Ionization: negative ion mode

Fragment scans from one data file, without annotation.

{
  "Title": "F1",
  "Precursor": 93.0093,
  "mass": [70.8808,72.1771,88.0425],
  "int": [1.00,0.66,0.64]
}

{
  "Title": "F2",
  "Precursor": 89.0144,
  "mass": [70.8741,80.6723,56.5871],
  "int": [1.00,0.36,0.31]
}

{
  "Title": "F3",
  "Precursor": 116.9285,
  "mass": [116.9287,99.9260],
  "int": [1.00,0.92]
}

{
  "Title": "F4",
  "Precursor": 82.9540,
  "mass": [82.9539,66.9588,70.5187,75.4501],
  "int": [1.00,0.14,0.03,0.01]
}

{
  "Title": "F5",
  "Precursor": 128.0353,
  "mass": [128.0351,103.0866,70.9675],
  "int": [1.00,0.06,0.03]
}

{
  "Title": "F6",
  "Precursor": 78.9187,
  "mass": [78.9187],
  "int": [1.00]
}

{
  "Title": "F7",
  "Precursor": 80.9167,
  "mass": [80.9166],
  "int": [1.00]
}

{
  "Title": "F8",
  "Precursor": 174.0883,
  "mass": [131.0825],
  "int": [1.00]
}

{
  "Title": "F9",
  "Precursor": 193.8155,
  "mass": [158.8466,193.8155,75.0084],
  "int": [1.00,0.58,0.02]
}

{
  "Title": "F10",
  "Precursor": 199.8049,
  "mass": [162.8390,164.8360,199.8050],
  "int": [1.00,0.94,0.46]
}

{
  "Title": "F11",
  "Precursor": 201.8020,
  "mass": [164.8360,201.8020,166.8331],
  "int": [1.00,0.63,0.30]
}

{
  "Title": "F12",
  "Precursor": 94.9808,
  "mass": [79.9572,94.9808,62.9637],
  "int": [1.00,0.62,0.03]
}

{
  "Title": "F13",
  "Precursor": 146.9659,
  "mass": [69.3831,59.0133,97.2020,50.5619,78.5217,79.9479,86.5961],
  "int": [1.00,0.18,0.14,0.11,0.11,0.10,0.10]
}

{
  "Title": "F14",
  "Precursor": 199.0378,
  "mass": [162.8390,164.8361,142.9469,114.9516,98.9564,149.1007,96.9409,69.9336,170.9408,154.9473,126.9514,146.0824,59.0134,53.9304],
  "int": [1.00,0.94,0.47,0.47,0.29,0.12,0.12,0.09,0.08,0.04,0.04,0.03,0.02,0.02]
}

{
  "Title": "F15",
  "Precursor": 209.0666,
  "mass": [127.8703,129.8671,164.8361,80.9166,79.9622,68.9377,93.1293,113.8780,150.0130],
  "int": [1.00,0.34,0.25,0.06,0.05,0.04,0.04,0.04,0.04]
}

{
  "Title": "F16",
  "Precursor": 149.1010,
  "mass": [69.9654,69.9954,59.0134,72.9196,55.0004,93.0126,99.8733,68.9050,139.9422],
  "int": [1.00,0.90,0.87,0.20,0.18,0.17,0.17,0.17,0.16]
}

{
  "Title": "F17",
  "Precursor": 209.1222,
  "mass": [127.8702,129.8672,164.8355,165.8443,94.9759,53.0452],
  "int": [1.00,0.57,0.45,0.09,0.05,0.05]
}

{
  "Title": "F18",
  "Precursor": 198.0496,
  "mass": [162.8390,114.9515,160.8422,142.9463,98.9566,96.9409,154.9462,170.9409,113.9555],
  "int": [1.00,0.50,0.28,0.27,0.20,0.15,0.04,0.04,0.04]
}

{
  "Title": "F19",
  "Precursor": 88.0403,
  "mass": [88.0404,70.4298,70.4489,62.0677,50.0805,62.4694,59.6613],
  "int": [1.00,0.08,0.07,0.02,0.02,0.02,0.01]
}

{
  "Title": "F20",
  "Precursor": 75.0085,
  "mass": [75.0085,72.9929,69.4730,70.0010],
  "int": [1.00,0.09,0.04,0.01]
}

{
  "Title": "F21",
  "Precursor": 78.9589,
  "mass": [78.9588,62.9637],
  "int": [1.00,0.01]
}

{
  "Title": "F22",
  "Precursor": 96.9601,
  "mass": [96.9600,78.9589],
  "int": [1.00,0.86]
}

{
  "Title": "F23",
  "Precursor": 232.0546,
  "mass": [114.9515,142.9464,98.9566,96.9410,222.0699,204.0591,123.9520],
  "int": [1.00,0.35,0.28,0.11,0.11,0.04,0.04]
}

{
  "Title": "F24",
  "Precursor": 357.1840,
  "mass": [114.9515,222.0701,311.1794,204.0592,250.0650,69.0536,98.9565,142.9461,96.9408,232.0539,222.8841,124.1219],
  "int": [1.00,0.78,0.75,0.30,0.21,0.21,0.13,0.11,0.09,0.09,0.05,0.03]
}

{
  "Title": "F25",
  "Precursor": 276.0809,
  "mass": [114.9515,168.9619,276.0806,194.8895,140.9673,122.9564,142.9831,128.0349,129.0383,169.9682,160.9129,146.0457,153.9742,91.9598],
  "int": [1.00,0.34,0.26,0.17,0.16,0.06,0.06,0.06,0.05,0.05,0.04,0.04,0.04,0.03]
}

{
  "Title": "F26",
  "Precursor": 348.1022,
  "mass": [168.9620,114.9515,196.9933,304.1122,276.0810,140.9672,348.1022,122.9566,142.9828,96.9409,166.9830,150.9880,257.1002,153.9733],
  "int": [1.00,0.62,0.47,0.25,0.20,0.15,0.12,0.10,0.09,0.07,0.07,0.06,0.06,0.05]
}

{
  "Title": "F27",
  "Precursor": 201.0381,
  "mass": [89.0244,116.9485,164.8361,144.9431,100.9533,166.8330,114.9516],
  "int": [1.00,0.11,0.09,0.06,0.04,0.03,0.03]
}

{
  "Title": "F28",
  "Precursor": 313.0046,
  "mass": [114.9516,168.9622,223.0091,196.9936,225.0250,140.9675,240.9835,166.9824,122.9567,150.9877,178.9829,96.9409,142.9830,152.9674],
  "int": [1.00,0.84,0.59,0.52,0.37,0.32,0.24,0.20,0.15,0.13,0.13,0.12,0.11,0.09]
}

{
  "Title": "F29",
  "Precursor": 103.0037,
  "mass": [59.0132,70.8081,71.7131,73.3149,87.5945,83.3599,55.4193,90.7540],
  "int": [1.00,0.15,0.08,0.06,0.06,0.06,0.06,0.06]
}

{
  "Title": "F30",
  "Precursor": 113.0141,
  "mass": [113.0141,70.2834,70.2735,70.2543,58.6836,79.5749,52.4390,96.0563,97.3338,99.3096,78.5233],
  "int": [1.00,0.13,0.12,0.06,0.03,0.03,0.03,0.03,0.03,0.03,0.02]
}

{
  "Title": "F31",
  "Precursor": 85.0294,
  "mass": [71.0023,56.3472],
  "int": [1.00,0.45]
}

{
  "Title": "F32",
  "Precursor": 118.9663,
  "mass": [70.0805,69.9123,67.8807,89.1190],
  "int": [1.00,0.93,0.22,0.22]
}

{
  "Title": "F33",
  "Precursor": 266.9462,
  "mass": [121.9996,109.9339,125.9289,124.9443,123.0071,69.9737,123.9361,108.9498,64.8971,60.9077,259.9972,156.1281,51.0493,192.9810],
  "int": [1.00,0.34,0.25,0.19,0.07,0.07,0.06,0.03,0.03,0.02,0.02,0.02,0.02,0.02]
}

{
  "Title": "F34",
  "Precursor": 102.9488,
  "mass": [58.9584,87.9252,70.8948,64.9756,70.0838,78.9580],
  "int": [1.00,0.98,0.10,0.07,0.06,0.04]
}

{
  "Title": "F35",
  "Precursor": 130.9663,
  "mass": [118.9664,90.9715,68.8926],
  "int": [1.00,0.10,0.03]
}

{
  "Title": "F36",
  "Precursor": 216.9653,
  "mass": [69.0136,69.1002,74.9436,74.9236,59.0762,185.1451,196.2198,66.9327,204.1526,130.1491],
  "int": [1.00,0.81,0.08,0.07,0.07,0.07,0.07,0.07,0.06,0.06]
}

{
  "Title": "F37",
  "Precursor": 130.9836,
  "mass": [118.9663,90.9714],
  "int": [1.00,0.12]
}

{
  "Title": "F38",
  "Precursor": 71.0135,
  "mass": [71.0136],
  "int": [1.00]
}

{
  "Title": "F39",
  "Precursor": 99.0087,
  "mass": [99.0085,81.9528,79.8802],
  "int": [1.00,0.80,0.12]
}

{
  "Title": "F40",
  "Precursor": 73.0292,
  "mass": [73.0292,72.9929],
  "int": [1.00,0.01]
}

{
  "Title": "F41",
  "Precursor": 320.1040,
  "mass": [114.9516,320.1036,170.9779,196.9569,181.9682,96.9408,150.9514,98.9564,276.1148,238.0974,274.0978,152.9665,168.9625,115.9582],
  "int": [1.00,0.26,0.21,0.11,0.09,0.08,0.07,0.05,0.05,0.04,0.04,0.04,0.03,0.02]
}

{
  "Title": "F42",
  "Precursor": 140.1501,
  "mass": [140.1501,96.9333,112.9559,84.8780],
  "int": [1.00,0.80,0.79,0.75]
}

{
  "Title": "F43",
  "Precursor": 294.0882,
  "mass": [114.9516,142.9465,98.9567,266.0934,96.9410,238.0986,220.0882,248.0834,112.9566],
  "int": [1.00,0.45,0.38,0.24,0.15,0.13,0.05,0.04,0.02]
}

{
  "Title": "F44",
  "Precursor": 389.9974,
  "mass": [111.0199,69.0852,87.9250,103.9203,182.9492,72.0196,146.9383,76.0272],
  "int": [1.00,0.80,0.33,0.24,0.24,0.08,0.07,0.06]
}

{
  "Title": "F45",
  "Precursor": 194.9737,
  "mass": [106.0412,194.9741,65.0141,69.9043,107.0366],
  "int": [1.00,0.11,0.07,0.07,0.03]
}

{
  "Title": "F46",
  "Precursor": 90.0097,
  "mass": [90.0098,50.0031,64.0061],
  "int": [1.00,0.01,0.01]
}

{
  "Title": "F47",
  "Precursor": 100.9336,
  "mass": [100.9336,83.9307,70.5648],
  "int": [1.00,0.10,0.01]
}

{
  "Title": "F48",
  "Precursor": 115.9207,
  "mass": [99.9259,115.9208,65.0141,90.0097,89.0147],
  "int": [1.00,0.74,0.17,0.15,0.13]
}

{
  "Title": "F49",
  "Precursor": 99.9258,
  "mass": [99.9259,83.9309,70.5891],
  "int": [1.00,0.11,0.01]
}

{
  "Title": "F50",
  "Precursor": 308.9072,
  "mass": [70.0702,172.9412,67.4393,118.0185,278.5469],
  "int": [1.00,0.21,0.18,0.17,0.17]
}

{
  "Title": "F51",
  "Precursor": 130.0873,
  "mass": [69.9813,130.0873,64.5919,100.1905,73.4180,78.0241,88.3889],
  "int": [1.00,0.41,0.19,0.18,0.18,0.17,0.16]
}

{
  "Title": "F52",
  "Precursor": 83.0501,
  "mass": [83.0500,71.0763,67.0186,65.0391],
  "int": [1.00,0.86,0.50,0.38]
}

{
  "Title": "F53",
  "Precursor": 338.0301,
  "mass": [114.9515,236.0345,142.9465,209.0242,98.9567,310.0362,123.9516,218.0237,264.0300,96.9410,282.0411,220.0403,208.0168,113.9433],
  "int": [1.00,0.56,0.44,0.34,0.31,0.30,0.25,0.24,0.20,0.11,0.09,0.06,0.04,0.02]
}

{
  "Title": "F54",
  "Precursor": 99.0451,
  "mass": [81.9528,70.5951,70.5799,72.9927,58.7036,88.4087,76.5199,73.1117,50.8058,50.1498,66.2242,60.5075],
  "int": [1.00,0.77,0.68,0.41,0.21,0.20,0.19,0.19,0.19,0.19,0.18,0.18]
}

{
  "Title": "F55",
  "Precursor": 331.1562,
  "mass": [169.1027,152.0764,71.6987,149.8459,54.3117,172.3114,65.1388,64.5967,68.2388,277.6409,138.2474,226.3611,106.8159],
  "int": [1.00,0.21,0.16,0.10,0.10,0.10,0.10,0.09,0.09,0.09,0.09,0.09,0.09]
}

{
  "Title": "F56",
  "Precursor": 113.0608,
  "mass": [70.2259,60.5013,83.9243],
  "int": [1.00,0.25,0.23]
}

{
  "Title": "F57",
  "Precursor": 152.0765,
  "mass": [112.9563,152.0760,140.9510,96.9606,94.9454],
  "int": [1.00,0.17,0.14,0.07,0.05]
}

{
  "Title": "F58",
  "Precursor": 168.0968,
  "mass": [152.0765,72.0088,151.0701,96.0866,96.9613,140.9512],
  "int": [1.00,0.31,0.05,0.04,0.03,0.02]
}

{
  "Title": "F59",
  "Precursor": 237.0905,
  "mass": [169.1030,145.9300,54.0355,92.0761,152.0766,72.0085],
  "int": [1.00,0.02,0.02,0.02,0.02,0.02]
}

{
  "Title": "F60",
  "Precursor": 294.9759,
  "mass": [294.9764,258.9989,127.8705,161.9049,125.8735,277.0087,66.9711,50.9156,72.0272,100.9371,230.0424],
  "int": [1.00,0.99,0.25,0.16,0.08,0.06,0.04,0.04,0.03,0.03,0.03]
}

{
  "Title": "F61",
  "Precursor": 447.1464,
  "mass": [401.1411,295.0468,277.0351,267.0516,384.1138],
  "int": [1.00,0.15,0.09,0.04,0.02]
}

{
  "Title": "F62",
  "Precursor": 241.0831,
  "mass": [152.0549,68.9846,126.0388,58.9762,111.1104,79.0301,207.0400,165.0617,178.2230,56.9603],
  "int": [1.00,0.80,0.38,0.07,0.06,0.05,0.05,0.05,0.05,0.04]
}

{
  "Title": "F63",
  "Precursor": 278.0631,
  "mass": [222.8835,126.0383,194.8890,63.0370,58.9338,85.0185,96.0497,186.7849,56.9860,60.0028],
  "int": [1.00,0.88,0.25,0.22,0.21,0.20,0.18,0.17,0.16,0.15]
}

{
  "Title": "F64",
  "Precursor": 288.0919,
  "mass": [242.0863,69.0600,69.0549],
  "int": [1.00,0.16,0.02]
}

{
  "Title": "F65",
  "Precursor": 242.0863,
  "mass": [242.0852,152.0547,126.0391,69.0228,199.0805,127.0588,151.0596,153.0577,194.0656],
  "int": [1.00,0.27,0.12,0.02,0.02,0.01,0.01,0.01,0.01]
}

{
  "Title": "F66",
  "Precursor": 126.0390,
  "mass": [114.9517,126.0388,57.0697,96.8659,52.9287,80.9717,62.0836,116.9481],
  "int": [1.00,0.28,0.10,0.09,0.09,0.08,0.08,0.08]
}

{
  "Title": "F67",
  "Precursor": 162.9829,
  "mass": [75.0030,118.9931,162.9826,70.0248],
  "int": [1.00,0.93,0.10,0.02]
}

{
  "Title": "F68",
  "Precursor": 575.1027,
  "mass": [126.0390,529.4583,75.0165,230.0321,475.9938,373.7964,561.5735,491.5237,83.0267,221.2739,164.1499],
  "int": [1.00,0.20,0.20,0.20,0.19,0.19,0.19,0.18,0.17,0.17,0.17]
}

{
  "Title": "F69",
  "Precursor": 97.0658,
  "mass": [78.9589],
  "int": [1.00]
}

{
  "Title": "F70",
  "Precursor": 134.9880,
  "mass": [90.9984,122.9594,122.8940,94.9930,94.9642,131.0648,91.9122,98.9223,115.9127],
  "int": [1.00,0.60,0.21,0.20,0.08,0.03,0.03,0.03,0.03]
}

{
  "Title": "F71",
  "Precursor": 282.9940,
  "mass": [114.9517,208.9934,192.9986,190.9826,162.9879,211.0099,96.9409,195.0139,150.9513,138.9507,156.9612,165.0033,57.0340,236.9884],
  "int": [1.00,0.47,0.20,0.13,0.11,0.10,0.08,0.07,0.07,0.06,0.06,0.06,0.05,0.05]
}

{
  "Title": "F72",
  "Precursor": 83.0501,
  "mass": [81.0344,83.0500,69.8201,69.8416],
  "int": [1.00,0.24,0.06,0.04]
}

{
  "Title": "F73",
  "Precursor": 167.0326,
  "mass": [132.8683,99.0447,141.0528,124.0153],
  "int": [1.00,0.66,0.15,0.13]
}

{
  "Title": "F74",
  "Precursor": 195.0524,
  "mass": [160.8420,61.9879,180.0289,137.0219,69.8935,195.0518,112.9561],
  "int": [1.00,0.09,0.09,0.08,0.06,0.05,0.04]
}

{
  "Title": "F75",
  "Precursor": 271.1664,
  "mass": [69.3348,97.2088,135.2358,60.5741,57.1008,54.9358,114.9830],
  "int": [1.00,0.13,0.12,0.10,0.10,0.09,0.09]
}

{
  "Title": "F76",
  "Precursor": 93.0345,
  "mass": [93.0345,69.9251,65.0391,70.1625,85.4830,55.2120,50.4100,63.8823,53.4176,55.7744],
  "int": [1.00,0.09,0.08,0.08,0.02,0.02,0.01,0.01,0.01,0.01]
}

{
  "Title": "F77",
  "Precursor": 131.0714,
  "mass": [59.0133,69.9729,69.9628,54.0398,66.9467,77.8851,99.1239],
  "int": [1.00,0.55,0.25,0.06,0.05,0.05,0.04]
}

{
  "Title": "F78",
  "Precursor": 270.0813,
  "mass": [214.8511,199.8006,205.9301,213.9353,153.1225,110.9529,113.0891,114.9517,195.0076],
  "int": [1.00,0.22,0.21,0.20,0.20,0.20,0.19,0.19,0.19]
}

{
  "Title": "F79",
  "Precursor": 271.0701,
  "mass": [68.8908,116.0504,74.0242,142.0654,116.9282,203.0819,237.8738,87.9469,130.0656,127.8702,180.0172,167.1240,214.8525,150.9124],
  "int": [1.00,0.86,0.33,0.18,0.18,0.11,0.06,0.06,0.05,0.05,0.05,0.05,0.04,0.04]
}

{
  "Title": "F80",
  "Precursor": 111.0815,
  "mass": [70.1939,69.0343,52.3209,74.4703,106.6811],
  "int": [1.00,0.24,0.17,0.16,0.15]
}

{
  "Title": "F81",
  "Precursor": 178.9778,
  "mass": [90.9981,134.9880,178.9779,94.9930],
  "int": [1.00,0.94,0.09,0.07]
}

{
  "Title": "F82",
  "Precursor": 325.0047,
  "mass": [251.0040,207.0146,178.9825,232.9931,114.9514,235.0084,125.8728,269.0140,189.0035,142.9473],
  "int": [1.00,0.65,0.50,0.49,0.30,0.14,0.08,0.08,0.07,0.06]
}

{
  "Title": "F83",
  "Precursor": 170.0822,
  "mass": [114.9516,98.9566,142.9464,96.9409,126.8810,126.9516,113.9552,97.9602,170.0819,141.9501,127.0763],
  "int": [1.00,0.92,0.79,0.15,0.08,0.08,0.07,0.06,0.06,0.05,0.04]
}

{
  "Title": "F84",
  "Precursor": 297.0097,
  "mass": [223.0090,204.9985,114.9516,207.0153,180.9983,179.0187,70.8857,177.0036,142.9464,98.9568,209.0309,293.9528,140.9680],
  "int": [1.00,0.36,0.26,0.19,0.19,0.17,0.11,0.07,0.06,0.04,0.03,0.03,0.03]
}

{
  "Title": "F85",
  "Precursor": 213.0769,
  "mass": [74.0744,134.2614,111.5741,99.2421,171.0800,146.3694],
  "int": [1.00,0.99,0.88,0.87,0.86,0.82]
}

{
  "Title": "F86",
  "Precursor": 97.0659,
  "mass": [78.9589,95.0502,69.0342,97.0658],
  "int": [1.00,0.19,0.04,0.04]
}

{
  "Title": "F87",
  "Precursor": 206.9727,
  "mass": [118.9930,162.9829,75.0030,127.8704,206.9728,94.9928,87.9250,125.8731,103.9201,162.8394],
  "int": [1.00,0.79,0.65,0.09,0.08,0.06,0.04,0.04,0.03,0.03]
}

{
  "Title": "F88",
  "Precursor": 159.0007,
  "mass": [69.0012,76.1098,113.6915,87.1444,147.7836],
  "int": [1.00,0.07,0.07,0.07,0.06]
}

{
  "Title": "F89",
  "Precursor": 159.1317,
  "mass": [69.0842,115.0762,72.9495,116.9266],
  "int": [1.00,0.10,0.08,0.07]
}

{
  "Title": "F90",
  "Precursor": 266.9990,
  "mass": [114.9517,96.9411,68.9851,138.9516],
  "int": [1.00,0.12,0.05,0.03]
}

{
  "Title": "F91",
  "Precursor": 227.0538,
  "mass": [69.9492,117.0040,69.9697,59.0131,60.8992,78.0052],
  "int": [1.00,0.92,0.46,0.21,0.16,0.15]
}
